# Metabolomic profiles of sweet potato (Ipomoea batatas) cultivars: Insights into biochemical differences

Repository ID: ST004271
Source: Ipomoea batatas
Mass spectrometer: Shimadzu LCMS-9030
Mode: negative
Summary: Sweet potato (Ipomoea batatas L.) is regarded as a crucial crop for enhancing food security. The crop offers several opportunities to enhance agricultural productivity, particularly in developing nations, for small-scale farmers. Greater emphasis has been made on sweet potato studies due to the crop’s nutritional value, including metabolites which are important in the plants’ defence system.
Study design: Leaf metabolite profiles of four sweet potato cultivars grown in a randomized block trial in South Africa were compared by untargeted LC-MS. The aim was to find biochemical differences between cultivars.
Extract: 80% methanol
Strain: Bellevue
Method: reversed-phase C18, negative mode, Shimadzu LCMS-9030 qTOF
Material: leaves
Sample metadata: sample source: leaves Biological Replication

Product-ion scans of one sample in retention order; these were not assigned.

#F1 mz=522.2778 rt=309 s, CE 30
strong (>30%): 161.0234 430.2315
medium (5-30%): 162.0284 282.3079

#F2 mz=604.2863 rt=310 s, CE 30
strong (>30%): 161.0250 162.0237 604.2871

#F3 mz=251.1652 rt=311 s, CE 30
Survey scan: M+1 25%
strong (>30%): 111.3716

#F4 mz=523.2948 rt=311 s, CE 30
strong (>30%): 161.0241 431.2444 449.2566 523.2906
medium (5-30%): 431.1555

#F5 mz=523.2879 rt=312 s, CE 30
strong (>30%): 161.0223 431.2440 523.2933

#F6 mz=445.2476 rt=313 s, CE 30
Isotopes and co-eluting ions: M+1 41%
strong (>30%): 310.0554

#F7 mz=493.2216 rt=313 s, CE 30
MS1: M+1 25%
strong (>30%): 293.1774 325.2026
medium (5-30%): 249.1899

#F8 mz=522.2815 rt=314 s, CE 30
strong (>30%): 161.0253 430.2313 448.2434 522.2764

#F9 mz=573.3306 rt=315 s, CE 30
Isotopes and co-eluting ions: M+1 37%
strong (>30%): 291.1961

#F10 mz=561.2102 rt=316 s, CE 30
strong (>30%): 161.0238 293.1756 325.2005
medium (5-30%): 179.0362 249.1854

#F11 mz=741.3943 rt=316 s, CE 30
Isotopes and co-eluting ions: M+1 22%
strong (>30%): 741.3926
weak (<5%): 232.4248

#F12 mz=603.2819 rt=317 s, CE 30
strong (>30%): 161.0238 603.2845

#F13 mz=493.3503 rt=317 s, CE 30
strong (>30%): 293.1762 325.2025
medium (5-30%): 249.1857 275.1663 281.2118
weak (<5%): 293.2874

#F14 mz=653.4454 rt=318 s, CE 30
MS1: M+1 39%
strong (>30%): 251.8090

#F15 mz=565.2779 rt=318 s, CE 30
strong (>30%): 235.2641

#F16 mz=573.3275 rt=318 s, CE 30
strong (>30%): 291.1981 375.0696

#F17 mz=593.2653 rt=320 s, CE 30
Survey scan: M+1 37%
strong (>30%): 593.2656
medium (5-30%): 225.0072

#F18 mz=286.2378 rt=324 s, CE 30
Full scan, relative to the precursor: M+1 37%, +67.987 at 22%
strong (>30%): 248.7891

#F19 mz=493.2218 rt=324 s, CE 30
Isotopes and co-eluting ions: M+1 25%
strong (>30%): 293.1761 325.2021
medium (5-30%): 167.0108 249.1863 275.1654 281.2125 307.1939

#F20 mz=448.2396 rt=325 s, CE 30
strong (>30%): 161.0233
medium (5-30%): 161.0671 162.0285 179.0343 286.2085

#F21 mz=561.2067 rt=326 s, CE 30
strong (>30%): 161.0235 293.1765 325.2031

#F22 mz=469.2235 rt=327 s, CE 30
strong (>30%): 161.0256

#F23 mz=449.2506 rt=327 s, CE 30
strong (>30%): 161.0239

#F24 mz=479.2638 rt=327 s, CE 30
strong (>30%): 161.0243 447.2422
medium (5-30%): 133.0272 179.0357 285.2078

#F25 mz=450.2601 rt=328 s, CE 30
strong (>30%): 161.0232 162.0283

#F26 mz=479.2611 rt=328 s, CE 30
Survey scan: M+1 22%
strong (>30%): 161.0241
medium (5-30%): 135.0436 285.2050 429.2258 447.2413

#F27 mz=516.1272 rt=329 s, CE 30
strong (>30%): 173.0465 174.0495 179.0347 179.2098 180.0392 191.0570 192.0585

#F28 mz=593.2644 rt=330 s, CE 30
strong (>30%): 593.2663

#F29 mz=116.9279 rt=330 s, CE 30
strong (>30%): 100.3177

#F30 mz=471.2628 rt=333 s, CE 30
strong (>30%): 407.8753

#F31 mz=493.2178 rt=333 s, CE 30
strong (>30%): 293.1745 325.2040
medium (5-30%): 161.0230

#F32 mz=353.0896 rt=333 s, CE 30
strong (>30%): 191.0559

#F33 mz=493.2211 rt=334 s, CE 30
strong (>30%): 281.2147 293.1763 325.2027

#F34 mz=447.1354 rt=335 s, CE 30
strong (>30%): 161.0238 279.2337 447.1369
medium (5-30%): 285.2076

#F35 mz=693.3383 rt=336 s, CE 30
strong (>30%): 415.1498

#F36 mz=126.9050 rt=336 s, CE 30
strong (>30%): 103.0204

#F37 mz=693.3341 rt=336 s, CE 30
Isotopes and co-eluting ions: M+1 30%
strong (>30%): 249.1861 397.1349
medium (5-30%): 217.0733 235.0827

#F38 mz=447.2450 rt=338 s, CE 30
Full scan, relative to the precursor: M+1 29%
strong (>30%): 161.0250 279.2319

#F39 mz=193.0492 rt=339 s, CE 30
strong (>30%): 133.0306

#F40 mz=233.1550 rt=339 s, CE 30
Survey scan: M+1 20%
strong (>30%): 233.1556

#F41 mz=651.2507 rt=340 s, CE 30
strong (>30%): 651.2463
medium (5-30%): 591.2267

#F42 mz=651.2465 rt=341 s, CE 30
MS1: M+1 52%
strong (>30%): 651.2481
medium (5-30%): 591.2239

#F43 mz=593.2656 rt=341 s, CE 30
strong (>30%): 593.2629

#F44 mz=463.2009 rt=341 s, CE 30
strong (>30%): 177.0411 256.9998 463.2035

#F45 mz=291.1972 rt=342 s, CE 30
strong (>30%): 164.1110

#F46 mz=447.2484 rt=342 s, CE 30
strong (>30%): 161.0245 279.2331
medium (5-30%): 138.9093

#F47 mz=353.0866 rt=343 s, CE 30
strong (>30%): 191.0559

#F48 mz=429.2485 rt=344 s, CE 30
strong (>30%): 107.4813

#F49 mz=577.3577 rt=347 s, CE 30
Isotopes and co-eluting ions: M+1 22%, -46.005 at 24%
strong (>30%): 471.3313 489.3432
medium (5-30%): 143.0332

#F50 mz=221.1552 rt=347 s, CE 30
strong (>30%): 221.1541

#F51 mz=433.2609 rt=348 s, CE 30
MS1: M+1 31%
strong (>30%): 145.0285
medium (5-30%): 119.0497 163.0402
